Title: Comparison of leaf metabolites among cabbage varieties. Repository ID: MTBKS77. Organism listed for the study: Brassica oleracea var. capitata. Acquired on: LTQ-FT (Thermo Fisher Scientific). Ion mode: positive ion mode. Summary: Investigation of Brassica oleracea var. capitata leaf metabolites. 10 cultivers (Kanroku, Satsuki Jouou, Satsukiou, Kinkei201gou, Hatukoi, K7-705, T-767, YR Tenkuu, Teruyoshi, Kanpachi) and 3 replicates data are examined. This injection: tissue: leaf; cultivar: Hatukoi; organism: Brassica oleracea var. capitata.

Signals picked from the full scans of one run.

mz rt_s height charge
198.185 869 9.9e3 -
812.417 869 7.7e3 -
540.946 871 3.6e4 -
551.351 871 2.2e4 -
381.035 871 1.9e4 -
266.232 873 3.9e4 -
499.115 873 1.6e4 -
482.075 873 1.3e4 -
385.096 873 1.1e4 -
311.141 875 2.1e4 -
191.121 875 1.5e4 -
208.116 878 2.4e4 -
834.408 878 1.1e4 -
166.084 880 4.5e4 -
1266.771 881 2.5e4 1
207.114 883 4.4e4 -
166.087 883 4.1e4 -
223.468 883 9.9e3 -
647.168 886 1.5e4 -
309.997 886 1.1e4 -
377.032 886 1.1e4 -
660.314 888 4.4e4 -
824.640 888 3.5e4 -
824.890 888 3.0e4 -
381.035 888 2.0e4 -
471.089 888 7.8e3 -
465.063 890 3.1e4 -
482.074 890 2.9e4 -
499.116 890 2.5e4 -
541.281 890 2.0e4 -
385.096 890 2.0e4 -
249.206 890 1.7e4 -
551.853 890 1.6e4 -
559.001 890 9.5e3 -
309.997 890 9.3e3 -
198.185 890 9.1e3 -
294.264 893 1.0e4 -
812.420 893 8.7e3 -
429.132 895 5.1e4 -
224.185 897 1.5e4 -
811.904 900 1.4e4 -
536.197 902 6.1e4 -
269.811 902 8.0e3 -
236.184 906 4.5e4 -
198.185 906 1.2e4 -
469.353 908 4.3e4 -
381.035 908 2.4e4 -
220.117 908 2.2e4 -
382.029 908 1.6e4 -
220.114 908 1.5e4 -
346.095 908 1.3e4 -
308.000 908 1.2e4 -
236.184 909 3.6e4 -
746.235 914 1.4e4 -
294.264 914 1.3e4 -
354.075 915 5.3e4 -
354.070 915 4.1e4 1
376.042 915 3.1e4 -
249.206 915 1.5e4 -
495.114 915 9.7e3 -
340.102 919 1.2e4 -
235.183 921 3.8e4 -
506.186 921 1.2e4 -
224.185 921 1.2e4 -
198.185 921 1.0e4 -
359.747 923 9.4e3 -
379.038 924 5.3e4 1
503.187 924 2.8e4 -
1121.731 924 1.0e4 -
236.184 927 4.9e4 -
294.264 927 1.2e4 -
359.742 927 8.8e3 -
539.610 929 1.0e4 -
269.810 929 8.3e3 -
199.108 931 1.4e4 -
1139.651 933 1.3e4 -
834.407 933 7.8e3 -
610.274 937 1.8e4 -
158.081 937 1.7e4 -
199.108 937 1.5e4 -
357.128 937 1.5e4 -
308.000 937 1.2e4 -
1148.759 937 1.1e4 -
378.039 939 3.4e4 -
224.185 939 1.3e4 -
309.997 939 1.0e4 -
810.453 939 8.9e3 -
1119.650 939 8.9e3 -
811.439 939 8.4e3 -
249.206 942 1.7e4 -
426.099 942 1.5e4 -
539.622 942 1.1e4 -
391.284 942 9.3e3 -
359.751 942 9.3e3 -
541.281 944 1.4e4 -
198.185 944 1.1e4 -
381.035 946 2.4e4 -
269.815 946 1.0e4 -
810.938 948 1.2e4 -
380.038 948 1.2e4 -
